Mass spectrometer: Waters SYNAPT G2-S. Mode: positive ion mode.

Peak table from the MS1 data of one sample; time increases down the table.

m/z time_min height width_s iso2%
132.004 3.65 7.0e2 75 -
230.019 3.65 6.9e2 33 -
372.124 3.65 6.3e2 9 -
310.973 3.65 6.0e2 11 -
152.012 3.65 5.0e2 47 -
263.061 3.65 4.4e2 14 -
157.965 3.65 3.7e2 18 -
136.971 3.65 3.2e2 28 -
208.071 3.67 1.9e3 104 -
161.040 3.67 1.4e3 94 -
157.015 3.67 5.5e2 28 -
246.003 3.67 5.1e2 36 -
319.015 3.67 5.1e2 8 -
156.958 3.67 5.0e2 49 -
148.973 3.67 4.4e2 22 -
158.972 3.67 4.0e2 26 -
179.001 3.67 4.0e2 9 -
217.080 3.67 3.4e2 15 -
192.978 3.68 2.8e3 144 -
283.039 3.68 7.5e2 9 -
243.954 3.68 6.9e2 12 -
245.951 3.68 6.3e2 33 -
143.987 3.68 3.3e2 7 -
320.136 3.70 9.9e2 29 -
189.072 3.70 7.0e2 75 -
354.024 3.70 5.6e2 9 -
260.954 3.70 5.2e2 14 -
266.076 3.70 4.0e2 12 -
170.096 3.70 3.9e2 26 -
315.009 3.70 3.5e2 11 -
144.033 3.70 3.4e2 11 -
214.997 3.72 3.3e3 89 -
117.012 3.72 2.0e3 100 -
194.116 3.72 9.4e2 147 -
235.996 3.72 6.9e2 18 -
200.102 3.72 6.4e2 8 -
244.059 3.72 5.1e2 21 -
289.087 3.72 4.6e2 12 -
242.952 3.75 1.7e3 70 -
232.127 3.75 1.7e3 15 -
307.062 3.75 1.5e3 7 -
105.012 3.75 7.1e2 70 -
139.978 3.75 6.0e2 44 -
239.062 3.75 5.5e2 9 -
295.005 3.75 5.3e2 9 -
406.937 3.75 4.9e2 24 -
177.958 3.75 3.3e2 8 -
210.063 3.76 1.3e3 9 -
208.993 3.76 1.1e3 44 -
145.007 3.76 9.2e2 9 -
234.004 3.76 4.5e2 11 -
298.966 3.76 4.4e2 9 -
287.976 3.76 3.8e2 10 -
146.022 3.76 3.5e2 13 -
164.982 3.78 1.6e3 32 -
291.021 3.78 6.8e2 32 -
134.994 3.78 6.1e2 40 -
321.024 3.78 6.0e2 8 -
234.985 3.78 6.0e2 10 -
250.945 3.78 6.0e2 20 -
206.060 3.78 5.9e2 36 -
168.974 3.78 5.8e2 46 -
129.003 3.78 5.0e2 12 -
144.019 3.78 5.0e2 13 -
285.002 3.78 4.6e2 11 -
273.092 3.80 3.2e3 22 -
359.037 3.80 1.4e3 20 -
305.118 3.80 1.0e3 24 -
246.945 3.80 5.5e2 8 -
161.048 3.80 5.2e2 25 -
375.127 3.80 5.1e2 6 -
238.009 3.80 4.5e2 14 -
141.957 3.80 4.3e2 20 -
154.967 3.80 3.6e2 8 -
318.032 3.80 3.6e2 6 -
102.947 3.80 3.3e2 20 -
166.977 3.82 1.3e3 40 -
421.058 3.82 1.0e3 41 -
237.005 3.82 6.3e2 6 -
123.020 3.82 4.5e2 18 -
112.955 3.82 3.7e2 6 -
130.965 3.82 3.4e2 10 -
343.060 3.83 1.3e3 25 -
377.035 3.83 9.3e2 11 -
244.978 3.83 6.8e2 10 -
230.984 3.83 5.5e2 12 -
308.960 3.83 4.7e2 5 -
284.948 3.83 4.5e2 13 -
136.971 3.83 4.5e2 7 -
148.975 3.83 4.3e2 8 -
245.282 3.83 4.3e2 13 -
245.260 3.83 4.2e2 8 -
139.023 3.83 3.7e2 12 -
422.896 3.83 3.6e2 7 -
214.956 3.83 3.4e2 12 -
259.019 3.85 9.2e2 14 -
181.974 3.85 9.2e2 10 -
284.938 3.85 5.6e2 12 -
245.436 3.85 4.7e2 8 -
169.006 3.85 4.1e2 9 -
310.977 3.85 4.1e2 10 -
115.069 3.85 3.5e2 9 -
343.053 3.87 6.2e2 8 -
141.031 3.87 5.3e2 10 -
296.078 3.87 4.5e2 11 -
157.016 3.87 4.0e2 6 -
273.090 3.88 1.4e3 4 -
242.956 3.88 1.1e3 4 -
335.125 3.88 8.7e2 12 -
103.054 3.88 8.5e2 12 -
265.078 3.88 7.9e2 8 -
240.022 3.88 7.4e2 16 -
245.048 3.88 6.8e2 22 -
245.207 3.88 6.7e2 11 -
166.085 3.88 6.7e2 16 -
243.956 3.88 5.2e2 14 -
377.134 3.88 4.0e2 8 -
261.066 3.90 2.5e3 12 -
201.072 3.90 1.6e3 16 -
339.060 3.90 1.5e3 8 -
275.107 3.90 9.6e2 12 -
438.035 3.90 6.3e2 31 -
244.982 3.90 6.2e2 47 -
237.001 3.90 5.9e2 7 -
190.010 3.90 5.4e2 34 -
306.996 3.90 4.8e2 22 -
198.972 3.90 4.8e2 9 -
437.119 3.90 4.5e2 10 -
172.988 3.90 3.5e2 5 -
111.020 3.90 3.4e2 15 -
278.997 3.92 1.1e3 24 -
297.040 3.92 7.1e2 17 -
243.951 3.92 7.0e2 24 -
303.955 3.92 6.6e2 38 -
241.023 3.92 5.1e2 6 -
182.996 3.92 3.6e2 8 -
417.131 3.92 3.4e2 14 -
277.035 3.94 2.2e3 19 -
250.092 3.94 1.8e3 12 -
229.124 3.94 1.7e3 16 -
307.066 3.94 1.4e3 13 -
189.060 3.94 1.0e3 31 -
242.936 3.94 8.7e2 8 -
323.078 3.94 7.0e2 19 -
218.993 3.94 6.9e2 22 -
140.039 3.94 5.0e2 25 -
193.996 3.94 4.9e2 25 -
248.983 3.94 3.9e2 12 -
183.952 3.94 3.4e2 5 -
187.093 3.95 2.3e3 14 -
250.090 3.95 1.5e3 8 -
116.024 3.95 1.3e3 37 -
385.062 3.95 9.6e2 29 -
246.951 3.95 8.7e2 26 -
136.061 3.95 7.6e2 13 -
289.082 3.95 7.2e2 10 -
103.022 3.95 6.4e2 33 -
288.109 3.95 5.5e2 14 -
222.945 3.95 5.2e2 8 -
168.957 3.95 4.8e2 8 -
297.952 3.95 4.2e2 7 -
327.009 3.95 4.1e2 7 -
429.048 3.95 3.2e2 6 -
247.074 3.97 8.1e2 21 -
244.058 3.97 5.7e2 23 -
385.055 3.97 5.4e2 10 -
136.970 3.97 4.3e2 13 -
189.934 3.97 3.6e2 10 -
169.096 3.99 1.1e3 13 -
242.932 3.99 6.8e2 81 -
116.012 3.99 6.6e2 21 -
174.992 3.99 6.0e2 8 -
295.009 3.99 5.5e2 21 -
303.020 3.99 5.1e2 12 -
264.111 3.99 3.5e2 7 -
229.978 4.00 6.8e2 22 -
241.017 4.00 6.7e2 16 -
147.978 4.00 6.6e2 14 -
248.945 4.00 6.0e2 29 -
269.013 4.00 5.3e2 8 -
235.999 4.00 5.1e2 10 -
157.965 4.00 4.1e2 15 -
287.108 4.02 4.0e3 12 -
377.029 4.02 1.3e3 37 -
290.130 4.02 7.2e2 7 -
173.026 4.02 7.2e2 21 -
241.068 4.02 6.4e2 18 -
203.021 4.02 4.5e2 9 -
115.069 4.02 3.7e2 6 -
191.038 4.04 8.5e2 7 -
261.073 4.04 7.4e2 19 -
188.046 4.04 6.4e2 65 -
231.041 4.04 6.1e2 7 -
207.995 4.04 4.7e2 38 -
117.012 4.06 2.0e3 99 -
325.067 4.06 1.8e3 30 -
245.980 4.06 8.5e2 18 -
196.978 4.06 7.9e2 13 -
235.038 4.06 6.5e2 28 -
163.975 4.06 5.4e2 18 -
144.019 4.06 4.8e2 7 -
260.031 4.06 4.8e2 21 -
298.961 4.06 4.6e2 11 -
176.978 4.06 4.0e2 10 -
247.114 4.08 2.6e3 9 -
327.057 4.08 9.7e2 22 -
365.106 4.08 9.7e2 6 -
278.994 4.08 9.5e2 11 -
241.022 4.08 6.7e2 21 -
201.991 4.08 5.7e2 27 -
317.116 4.08 5.7e2 16 -
413.259 4.08 5.5e2 28 -
229.054 4.08 5.5e2 39 -
183.010 4.08 5.2e2 18 -
312.941 4.08 5.1e2 14 -
321.015 4.08 5.0e2 20 -
137.052 4.08 4.9e2 6 -
220.030 4.08 4.6e2 16 -
115.955 4.08 4.0e2 17 -
271.074 4.08 3.5e2 14 -
259.024 4.10 1.2e3 46 -
231.046 4.10 7.0e2 10 -
229.981 4.10 6.4e2 14 -
342.118 4.10 5.6e2 9 -
224.048 4.10 5.3e2 11 -
209.007 4.10 5.2e2 12 -
314.120 4.10 4.8e2 23 -
267.009 4.10 3.5e2 10 -
198.987 4.12 8.1e2 52 -
305.082 4.12 8.1e2 14 -
132.004 4.12 7.8e2 48 -
237.005 4.12 7.7e2 56 -
224.051 4.12 7.2e2 25 -
138.964 4.12 6.0e2 41 -
323.081 4.12 5.8e2 17 -
171.049 4.12 5.2e2 9 -
335.133 4.12 4.2e2 9 -
239.005 4.12 4.2e2 6 -
304.948 4.12 4.0e2 9 -
250.116 4.12 3.2e2 10 -
394.171 4.14 8.4e2 12 -
234.050 4.14 7.1e2 92 -
198.990 4.14 6.9e2 9 -
235.996 4.14 6.6e2 14 -
421.047 4.14 5.5e2 18 -
194.962 4.14 4.6e2 14 -
177.990 4.14 4.6e2 10 -
277.019 4.14 4.6e2 14 -
139.956 4.14 4.1e2 19 -
158.973 4.14 3.9e2 11 -
245.357 4.14 3.5e2 7 -
321.144 4.15 1.0e3 9 -
245.048 4.15 9.4e2 8 -
260.952 4.15 4.8e2 10 -
380.973 4.15 4.7e2 10 -
203.965 4.15 4.5e2 18 -
252.985 4.15 4.0e2 10 -
188.958 4.15 3.7e2 10 -
113.963 4.17 1.7e3 76 -
178.122 4.17 1.5e3 170 -
372.123 4.17 1.3e3 25 -
350.141 4.17 1.1e3 25 -
321.154 4.17 9.5e2 9 -
287.985 4.17 9.0e2 26 -
277.031 4.17 8.6e2 6 -
156.049 4.17 8.2e2 75 -
365.097 4.17 7.5e2 5 -
334.116 4.17 6.2e2 27 -
368.974 4.17 5.7e2 11 -
320.132 4.17 5.3e2 9 -
376.156 4.17 4.9e2 7 -
465.151 4.17 4.5e2 7 -
112.955 4.17 4.5e2 25 -
243.952 4.19 5.7e2 10 -
263.059 4.19 5.5e2 24 -
319.017 4.19 5.5e2 10 -
277.041 4.20 8.7e2 4 -
246.947 4.20 6.9e2 20 -
187.972 4.20 6.7e2 9 -
417.132 4.20 5.6e2 12 -
290.971 4.20 3.4e2 9 -
169.059 4.22 2.0e3 6 -
215.046 4.22 1.3e3 8 -
125.070 4.22 1.1e3 8 -
413.263 4.22 7.5e2 19 -
303.022 4.22 7.5e2 15 -
231.041 4.22 7.1e2 16 -
269.011 4.22 6.0e2 36 -
344.127 4.22 4.0e2 7 -
303.102 4.24 8.2e2 28 -
245.050 4.24 7.4e2 22 -
134.982 4.24 5.6e2 12 -
261.020 4.24 4.8e2 16 -
422.897 4.24 4.7e2 7 -
230.002 4.24 3.9e2 8 -
372.119 4.26 9.0e2 11 -
287.981 4.26 6.5e2 8 -
140.986 4.26 5.9e2 41 -
224.923 4.26 5.5e2 37 -
191.036 4.26 4.2e2 7 -
113.940 4.26 4.1e2 18 -
373.104 4.26 3.7e2 5 -
227.019 4.26 3.5e2 8 -
149.011 4.26 3.3e2 11 -
393.169 4.27 2.5e3 11 -
332.130 4.27 1.0e3 59 -
275.043 4.27 9.5e2 26 -
265.067 4.27 6.0e2 6 -
110.009 4.27 5.6e2 8 -
147.975 4.27 5.5e2 10 -
193.997 4.27 4.8e2 12 -
259.113 4.27 4.0e2 8 -
241.954 4.27 3.9e2 28 -
348.923 4.27 3.5e2 5 -
187.093 4.29 3.5e3 10 -
317.119 4.29 1.4e3 15 -
212.033 4.29 5.6e2 24 -
248.948 4.29 4.8e2 5 -
378.138 4.29 4.7e2 20 -
203.056 4.29 4.3e2 6 -
135.031 4.29 4.2e2 11 -
256.993 4.29 4.1e2 11 -
240.954 4.31 2.5e3 258 -
285.091 4.31 1.3e3 11 -
305.079 4.31 8.6e2 13 -
241.065 4.31 7.7e2 12 -
291.021 4.31 7.5e2 28 -
178.010 4.31 6.7e2 62 -
154.980 4.31 6.0e2 49 -
139.979 4.31 5.6e2 41 -
137.008 4.31 4.9e2 19 -
250.875 4.31 4.1e2 11 -
331.096 4.32 9.0e2 9 -
285.039 4.32 8.5e2 14 -
173.027 4.32 8.4e2 18 -
280.115 4.32 8.1e2 7 -
234.015 4.32 8.1e2 40 -
249.988 4.32 7.1e2 23 -
140.037 4.32 5.0e2 27 -
139.023 4.32 4.8e2 34 -
171.148 4.32 4.8e2 51 -
304.959 4.32 4.5e2 6 -
217.055 4.32 4.3e2 17 -
203.022 4.32 3.7e2 9 -
348.068 4.32 3.3e2 8 -
173.077 4.34 1.2e3 35 -
218.994 4.34 6.1e2 19 -
296.964 4.34 5.0e2 37 -
321.019 4.34 4.4e2 15 -
295.008 4.34 4.1e2 9 -
244.058 4.34 3.8e2 7 -
354.017 4.36 9.1e2 12 -
191.051 4.36 7.4e2 8 -
181.980 4.36 5.4e2 12 -
248.944 4.36 4.8e2 17 -
178.982 4.36 4.4e2 4 -
422.901 4.36 4.4e2 9 -
102.997 4.36 4.3e2 7 -
230.988 4.36 4.2e2 10 -
156.065 4.36 4.0e2 8 -
244.983 4.36 3.9e2 8 -
245.982 4.38 9.3e2 8 -
268.067 4.38 7.6e2 35 -
169.965 4.38 5.0e2 56 -
292.986 4.38 4.9e2 27 -
380.978 4.38 3.4e2 8 -
102.013 4.39 1.0e3 24 -
241.019 4.39 1.0e3 13 -
235.997 4.39 9.3e2 8 -
264.115 4.39 7.6e2 28 -
104.011 4.39 7.4e2 19 -
239.004 4.39 6.4e2 9 -
174.968 4.39 6.0e2 56 -
139.041 4.39 5.3e2 21 -
315.103 4.39 5.3e2 16 -
171.034 4.39 5.1e2 11 -
277.019 4.39 4.8e2 11 -
298.965 4.39 4.7e2 6 -
220.918 4.39 4.5e2 30 -
237.023 4.39 3.9e2 11 -
218.930 4.39 3.9e2 11 -
321.147 4.42 2.2e3 6 -
140.022 4.42 1.7e3 20 -
250.983 4.42 1.7e3 188 -
417.136 4.42 8.6e2 9 -
237.020 4.42 6.1e2 13 -
239.947 4.42 5.7e2 11 -
145.015 4.42 5.0e2 45 -
185.997 4.42 3.8e2 10 -
163.026 4.44 1.8e3 125 -
335.126 4.44 1.2e3 8 -
114.947 4.44 9.3e2 101 -
335.105 4.44 8.8e2 9 -
342.107 4.44 8.5e2 8 -
260.954 4.44 7.1e2 15 -
100.968 4.44 5.3e2 38 -
148.976 4.44 4.1e2 15 -
301.956 4.44 3.9e2 21 -
117.039 4.44 3.8e2 13 -
242.952 4.46 1.6e3 40 -
